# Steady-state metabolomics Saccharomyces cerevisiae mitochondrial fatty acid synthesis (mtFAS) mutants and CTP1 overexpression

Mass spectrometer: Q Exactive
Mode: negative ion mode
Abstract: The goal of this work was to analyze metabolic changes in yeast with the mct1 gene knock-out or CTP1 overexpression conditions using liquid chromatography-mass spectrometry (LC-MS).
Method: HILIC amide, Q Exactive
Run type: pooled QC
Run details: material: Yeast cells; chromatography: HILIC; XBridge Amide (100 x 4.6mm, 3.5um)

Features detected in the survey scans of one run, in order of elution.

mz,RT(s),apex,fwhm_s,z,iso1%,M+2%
134.047,168,6.8e6,3,-,-,-
170.036,168,1.0e6,5,-,-,-
82.041,168,6.0e6,4,-,-,-
81.046,168,3.5e6,9,-,-,-
82.030,169,6.1e6,2,-,-,-
686.477,169,5.3e6,3,1,45,24
106.037,169,1.3e6,2,-,-,-
535.315,169,1.2e6,10,-,-,-
238.110,169,1.2e6,6,-,-,-
158.060,169,1.0e6,43,-,-,-
82.030,170,5.1e6,3,-,-,-
103.018,170,1.4e6,10,-,-,-
135.971,171,1.7e6,3,-,-,-
297.141,171,1.3e6,2,-,-,-
82.041,172,5.6e6,4,-,-,-
160.088,172,1.3e6,2,-,-,-
244.120,172,9.9e5,12,-,-,-
273.110,172,9.6e5,10,-,-,-
213.053,172,1.0e6,10,-,-,-
128.026,172,9.7e5,12,-,-,-
110.073,173,2.1e6,7,-,-,-
97.005,173,2.6e6,2,-,-,-
124.015,173,2.3e6,2,-,-,-
145.016,173,1.9e6,2,-,-,-
117.029,173,1.2e6,2,-,-,-
106.005,173,1.2e6,4,-,-,-
142.016,173,1.0e6,2,-,-,-
82.030,173,5.2e6,4,-,-,-
106.045,173,2.5e6,6,-,-,-
90.013,173,1.1e6,2,-,-,-
82.041,173,6.2e6,3,-,-,-
148.071,173,1.4e6,11,-,-,-
214.110,174,2.7e6,5,-,-,-
254.116,174,2.6e6,2,-,-,-
276.100,174,2.5e6,1,-,-,-
282.111,174,2.4e6,3,-,-,-
279.111,174,2.3e6,1,-,-,-
293.127,174,2.3e6,3,-,-,-
268.095,174,1.9e6,5,-,-,-
263.105,174,1.9e6,5,-,-,-
187.082,174,1.7e6,8,-,-,-
265.096,174,1.3e6,3,-,-,-
242.116,174,1.3e6,5,-,-,-
225.053,174,1.0e6,10,-,-,-
157.060,174,9.5e5,13,-,-,-
134.895,174,6.5e6,1,-,-,-
202.110,175,1.7e6,3,-,-,-
281.127,175,1.1e6,7,-,-,-
215.105,175,2.4e6,3,-,-,-
319.142,175,1.7e6,1,-,-,-
283.131,175,1.1e6,5,-,-,-
344.137,175,1.1e6,6,-,-,-
333.122,175,1.1e6,5,-,-,-
271.131,175,9.5e5,12,-,-,-
122.025,176,1.2e6,18,-,-,-
229.121,176,9.9e5,14,-,-,-
101.000,177,1.2e6,4,-,-,-
106.037,178,2.2e6,2,-,-,-
135.971,178,1.5e6,4,-,-,-
90.013,178,1.2e6,10,-,-,-
82.030,178,5.4e6,3,-,-,-
124.015,178,2.2e6,4,-,-,-
86.025,178,1.2e6,12,-,-,-
80.002,178,1.0e6,3,-,-,-
192.089,179,1.0e6,3,-,-,-
82.030,180,5.3e6,1,-,-,-
110.036,180,4.9e6,22,-,-,-
81.046,180,3.3e6,5,-,-,-
201.042,180,1.6e6,3,-,-,-
113.000,180,1.0e6,26,-,-,-
82.030,181,6.4e6,1,-,-,-
82.041,181,5.3e6,6,-,-,-
121.028,181,4.0e6,2,-,-,-
97.005,181,2.4e6,2,-,-,-
103.018,181,1.2e6,4,-,-,-
114.010,181,1.1e6,10,-,-,-
82.041,182,4.9e6,2,-,-,-
82.030,182,4.7e6,2,-,-,-
134.047,183,6.9e6,4,-,-,-
133.016,184,1.6e6,3,-,-,-
156.032,184,1.3e6,3,-,-,-
82.041,184,5.7e6,2,-,-,-
183.043,184,9.5e5,6,-,-,-
109.005,184,1.1e6,20,-,-,-
142.016,184,9.7e5,3,-,-,-
151.099,185,1.8e6,5,-,-,-
137.083,185,1.0e6,7,-,-,-
82.041,185,6.1e6,2,-,-,-
82.030,186,6.2e6,3,-,-,-
149.061,186,1.7e6,6,-,-,-
241.121,187,2.5e6,3,-,-,-
284.126,187,1.5e6,1,-,-,-
229.121,187,1.3e6,4,-,-,-
307.142,187,1.3e6,3,-,-,-
309.122,187,1.3e6,6,-,-,-
332.137,187,1.3e6,6,-,-,-
163.099,187,1.2e6,6,-,-,-
323.137,187,1.1e6,3,-,-,-
293.116,187,1.1e6,6,-,-,-
335.137,187,1.0e6,5,-,-,-
320.126,187,1.0e6,3,-,-,-
331.142,187,1.0e6,2,-,-,-
304.132,187,9.7e5,4,-,-,-
295.142,187,9.6e5,2,-,-,-
82.041,188,5.5e6,3,-,-,-
116.051,188,1.1e6,8,-,-,-
275.069,188,1.9e6,7,-,-,-
190.110,188,1.1e6,1,-,-,-
686.476,189,9.6e5,6,-,-,-
124.015,190,2.2e6,5,-,-,-
142.016,190,1.1e6,5,-,-,-
114.010,190,1.3e6,11,-,-,-
121.028,191,3.8e6,4,-,-,-
103.018,191,1.1e6,4,-,-,-
105.034,191,9.7e5,44,-,-,-
80.002,191,9.6e5,4,-,-,-
149.036,191,1.9e6,15,-,-,-
90.013,191,1.1e6,9,-,-,-
118.005,192,2.1e6,7,-,-,-
133.016,192,2.1e6,3,-,-,-
101.000,192,1.1e6,6,-,-,-
136.892,192,4.2e6,2,-,-,-
82.030,193,6.3e6,4,-,-,-
91.034,193,2.5e6,18,-,-,-
106.050,193,1.3e6,6,-,-,-
136.056,193,9.5e5,40,-,-,-
184.071,193,9.9e5,18,-,-,-
177.078,193,6.8e6,79,-,-,-
228.089,193,5.4e6,19,-,-,-
216.089,193,5.1e6,56,-,-,-
226.074,193,3.7e6,22,-,-,-
230.105,193,3.5e6,27,-,-,-
253.084,193,3.3e6,7,-,-,-
129.046,193,2.2e6,34,-,-,-
215.094,193,2.0e6,27,-,-,-
149.083,193,2.0e6,8,-,-,-
244.084,193,1.9e6,19,-,-,-
227.094,193,1.6e6,1,-,-,-
299.126,193,1.3e6,3,-,-,-
306.111,193,1.3e6,4,-,-,-
335.137,193,1.3e6,6,-,-,-
186.086,193,1.2e6,10,-,-,-
138.068,194,4.0e6,49,-,-,-
356.103,194,2.2e6,5,-,-,-
339.088,194,2.0e6,7,-,-,-
219.089,194,1.7e6,8,-,-,-
82.041,194,6.3e6,4,-,-,-
81.046,194,3.9e6,12,-,-,-
95.062,194,1.3e6,21,-,-,-
82.030,194,5.8e6,2,-,-,-
835.534,194,1.9e6,5,1,54,-
506.325,194,1.5e6,4,-,-,-
113.036,194,9.6e5,32,-,-,-
137.036,195,3.0e6,47,-,-,-
165.078,195,2.7e6,64,-,-,-
132.061,195,2.7e6,43,-,-,-
103.018,195,1.4e6,2,-,-,-
114.020,195,1.3e6,9,-,-,-
110.044,195,1.6e6,20,-,-,-
535.315,195,1.1e6,3,-,-,-
82.030,195,6.6e6,3,-,-,-
135.051,195,2.2e6,8,-,-,-
297.086,195,1.4e6,6,-,-,-
127.052,195,1.4e6,3,-,-,-
189.078,196,7.1e6,86,1,13,-
82.041,196,5.7e6,1,-,-,-
201.078,196,5.5e6,33,-,-,-
119.062,196,5.5e6,71,-,-,-
158.073,196,5.2e6,80,-,-,-
174.067,196,4.7e6,29,-,-,-
205.073,196,4.5e6,87,-,-,-
81.046,196,4.3e6,7,-,-,-
134.073,196,4.1e6,75,-,-,-
224.094,196,4.0e6,32,-,-,-
199.063,196,3.9e6,37,-,-,-
197.083,196,3.8e6,29,-,-,-
203.094,196,3.7e6,22,-,-,-
170.073,196,3.7e6,18,-,-,-
240.089,196,3.1e6,5,-,-,-
195.068,196,2.9e6,36,-,-,-
242.105,196,2.7e6,16,-,-,-
178.062,196,2.7e6,38,-,-,-
176.083,196,2.6e6,31,-,-,-
269.116,196,2.5e6,6,-,-,-
342.088,196,2.4e6,7,-,-,-
164.083,196,2.4e6,40,-,-,-
187.099,196,2.3e6,6,-,-,-
230.068,196,2.2e6,22,-,-,-
131.062,196,2.2e6,70,-,-,-
254.105,196,2.1e6,2,-,-,-
217.073,196,2.1e6,21,-,-,-
294.111,196,2.1e6,1,-,-,-
151.052,196,2.1e6,37,-,-,-
232.084,196,1.9e6,28,-,-,-
186.067,196,1.9e6,30,-,-,-
263.105,196,1.9e6,1,-,-,-
271.095,196,1.8e6,5,-,-,-
256.084,196,1.8e6,3,-,-,-
175.099,196,1.8e6,4,-,-,-
202.110,196,1.7e6,5,-,-,-
236.094,196,1.7e6,3,-,-,-
192.078,196,1.6e6,1,-,-,-
252.089,196,1.6e6,2,-,-,-
180.078,196,1.6e6,24,-,-,-
309.122,196,1.6e6,1,-,-,-
292.131,196,1.5e6,1,-,-,-
308.126,196,1.5e6,8,-,-,-
265.084,196,1.4e6,3,-,-,-
257.079,196,1.4e6,13,-,-,-
279.100,196,1.4e6,2,-,-,-
207.089,196,1.4e6,3,-,-,-
231.089,196,1.4e6,11,-,-,-
285.110,196,1.4e6,1,-,-,-
209.083,196,1.3e6,5,-,-,-
238.110,196,1.3e6,7,-,-,-
271.131,196,1.3e6,5,-,-,-
225.078,196,1.3e6,2,-,-,-
283.131,196,1.3e6,5,-,-,-
229.073,196,1.3e6,18,-,-,-
163.052,196,1.2e6,30,-,-,-
256.120,196,1.2e6,3,-,-,-
273.111,196,1.2e6,11,-,-,-
176.066,196,1.2e6,22,-,-,-
137.072,196,1.2e6,29,-,-,-
321.122,196,1.2e6,2,-,-,-
319.142,196,1.2e6,3,-,-,-
149.072,196,1.1e6,6,-,-,-
188.066,196,1.1e6,11,-,-,-
204.078,196,1.1e6,11,-,-,-
220.084,196,1.0e6,9,-,-,-
312.121,196,1.0e6,6,-,-,-
261.089,196,9.8e5,6,-,-,-
270.100,196,9.7e5,17,-,-,-
232.120,196,9.7e5,5,-,-,-
320.126,196,9.6e5,2,-,-,-
323.137,196,9.5e5,5,-,-,-
293.116,196,9.5e5,5,-,-,-
371.171,196,9.5e5,13,-,-,-
296.126,196,1.9e6,1,-,-,-
188.083,196,1.6e6,18,-,-,-
258.099,196,1.4e6,6,-,-,-
307.142,196,1.1e6,3,-,-,-
136.892,196,6.4e6,1,-,-,-
87.009,196,5.0e6,15,-,-,-
82.041,197,6.5e6,7,-,-,-
121.041,197,6.5e6,53,-,-,-
110.036,197,5.8e6,25,-,-,-
108.057,197,5.4e6,61,-,-,-
111.020,197,3.8e6,21,-,-,-
97.041,197,2.6e6,43,-,-,-
166.062,197,2.4e6,41,-,-,-
139.052,197,2.0e6,21,-,-,-
94.030,197,1.8e6,9,-,-,-
92.034,197,1.7e6,33,-,-,-
154.062,197,1.3e6,18,-,-,-
145.041,197,1.1e6,4,-,-,-
807.503,197,2.0e6,7,1,51,-
136.892,198,6.1e6,1,-,-,-
332.059,198,1.4e6,10,-,-,-
135.057,198,3.7e6,49,-,-,-
129.034,198,1.8e6,18,-,-,-
172.071,199,2.5e6,87,-,-,-
193.073,199,1.6e6,19,-,-,-
103.031,199,1.5e6,5,-,-,-
191.094,199,2.8e6,59,-,-,-
152.083,199,1.0e6,28,-,-,-
141.021,200,3.1e6,5,-,-,-
124.016,200,2.3e6,1,-,-,-
145.016,200,1.9e6,5,-,-,-
106.045,200,1.8e6,4,-,-,-
130.029,200,1.5e6,5,-,-,-
103.018,200,1.3e6,1,-,-,-
168.032,200,1.1e6,11,-,-,-
80.002,200,1.1e6,2,-,-,-
136.892,200,2.8e6,2,-,-,-
101.000,201,9.5e5,4,-,-,-
106.045,201,1.6e6,4,-,-,-
82.030,202,5.4e6,2,-,-,-
123.068,202,2.2e6,1,-,-,-
246.100,202,1.3e6,22,-,-,-
81.046,202,3.7e6,2,-,-,-
134.047,203,4.9e6,2,-,-,-
82.030,204,4.7e6,2,-,-,-
147.057,204,2.3e6,30,-,-,-
172.088,204,9.4e5,8,-,-,-
117.046,204,2.7e6,60,-,-,-
226.110,204,2.2e6,18,-,-,-
93.046,204,1.5e6,47,-,-,-
179.094,204,1.3e6,7,-,-,-
283.095,204,1.1e6,6,-,-,-
163.071,204,1.1e6,6,-,-,-
244.120,204,1.0e6,9,-,-,-
183.043,204,1.0e6,7,-,-,-
229.121,205,1.3e6,5,-,-,-
323.137,205,1.0e6,7,-,-,-
82.041,205,6.2e6,1,-,-,-
82.030,205,5.4e6,2,-,-,-
120.061,205,1.5e6,7,-,-,-
134.048,206,2.4e6,5,-,-,-
141.067,206,9.5e5,5,-,-,-
140.047,206,1.5e6,7,-,-,-
124.056,206,1.2e6,7,-,-,-
137.055,206,1.1e6,26,-,-,-
106.037,207,1.8e6,3,-,-,-
82.030,207,5.7e6,2,-,-,-
218.105,208,2.1e6,15,-,-,-
303.111,208,1.2e6,2,-,-,-
122.073,208,1.6e6,26,-,-,-
259.095,208,1.1e6,16,-,-,-
121.028,208,2.9e6,2,-,-,-
106.045,210,3.3e6,2,-,-,-
97.005,210,2.0e6,1,-,-,-
121.028,211,3.0e6,1,-,-,-
136.892,212,3.8e6,2,-,-,-
135.971,212,1.0e6,3,-,-,-
82.041,212,6.7e6,4,-,-,-
81.046,212,4.0e6,9,-,-,-
106.037,212,1.5e6,2,-,-,-
183.043,212,1.0e6,2,-,-,-
118.005,213,2.5e6,3,-,-,-
82.030,214,6.9e6,2,-,-,-
81.046,214,4.6e6,2,-,-,-
106.045,214,3.1e6,2,-,-,-
281.248,215,9.8e5,17,-,-,-
136.892,215,4.6e6,2,-,-,-
82.030,216,5.5e6,2,-,-,-
82.041,216,6.1e6,3,-,-,-
245.115,216,1.3e6,6,-,-,-
211.082,216,1.0e6,4,-,-,-
128.026,217,9.5e5,4,-,-,-
478.294,217,3.4e6,18,-,-,-
136.892,218,5.8e6,1,-,-,-
82.041,218,5.4e6,1,-,-,-
136.892,219,4.8e6,1,-,-,-
81.046,219,4.0e6,2,-,-,-
135.895,219,1.6e6,1,-,-,-
106.037,219,2.5e6,2,-,-,-
145.060,219,1.7e6,1,-,-,-
145.041,219,9.8e5,7,-,-,-
82.030,220,6.5e6,8,-,-,-
134.048,220,1.0e6,6,-,-,-
135.895,221,2.6e6,2,-,-,-
150.056,221,2.1e6,7,-,-,-
103.018,221,1.3e6,3,-,-,-
96.057,221,6.4e6,99,-,-,-
95.025,221,6.3e6,35,-,-,-
204.089,221,3.6e6,94,-,-,-
81.046,221,3.5e6,2,-,-,-
176.047,221,2.7e6,38,-,-,-
152.047,221,2.3e6,25,-,-,-
94.041,221,2.2e6,20,-,-,-
151.063,221,2.1e6,65,-,-,-
225.053,221,1.0e6,2,-,-,-
202.062,221,1.0e6,6,-,-,-
77.014,222,2.5e6,4,-,-,-
121.060,222,2.5e6,80,-,-,-
143.049,222,1.1e6,10,-,-,-
124.015,222,2.2e6,4,-,-,-
168.067,223,2.5e6,1,-,-,-
82.041,223,5.1e6,2,-,-,-
106.037,223,4.3e6,1,-,-,-
106.036,223,1.4e6,1,-,-,-
109.005,223,1.2e6,6,-,-,-
101.000,223,1.1e6,6,-,-,-
145.040,223,9.5e5,4,-,-,-
121.028,224,4.2e6,3,-,-,-
99.020,224,3.9e6,8,-,-,-
145.016,224,1.9e6,3,-,-,-
129.034,224,1.9e6,6,-,-,-
119.049,224,1.9e6,8,-,-,-
198.042,225,2.1e6,3,-,-,-
92.029,225,1.3e6,3,-,-,-
108.034,225,1.1e6,13,-,-,-
82.041,225,5.3e6,2,-,-,-
97.005,225,2.4e6,3,-,-,-
84.029,225,2.2e6,5,-,-,-
120.061,225,2.0e6,13,-,-,-
82.030,226,5.4e6,1,-,-,-
81.046,226,3.1e6,3,-,-,-
82.030,227,5.6e6,1,-,-,-
82.041,227,5.5e6,5,-,-,-
168.032,227,1.1e6,3,-,-,-
180.032,227,9.4e5,4,-,-,-
118.005,227,2.1e6,2,-,-,-
118.045,227,1.1e6,4,-,-,-
101.000,227,1.0e6,2,-,-,-
135.895,228,5.2e6,2,-,-,-
168.067,228,4.9e6,2,-,-,-
150.056,228,3.6e6,1,-,-,-
135.971,228,2.5e6,2,-,-,-
132.901,228,2.5e6,2,-,-,-
137.892,228,1.3e6,2,-,-,-
166.051,228,1.1e6,5,-,-,-
155.866,228,1.0e6,5,-,-,-
153.869,228,1.5e6,3,-,-,-
192.034,228,1.1e6,6,-,-,-
106.038,228,4.0e6,2,-,-,-
106.036,228,1.1e6,2,-,-,-
106.005,228,1.1e6,4,-,-,-
108.902,229,1.2e6,7,-,-,-
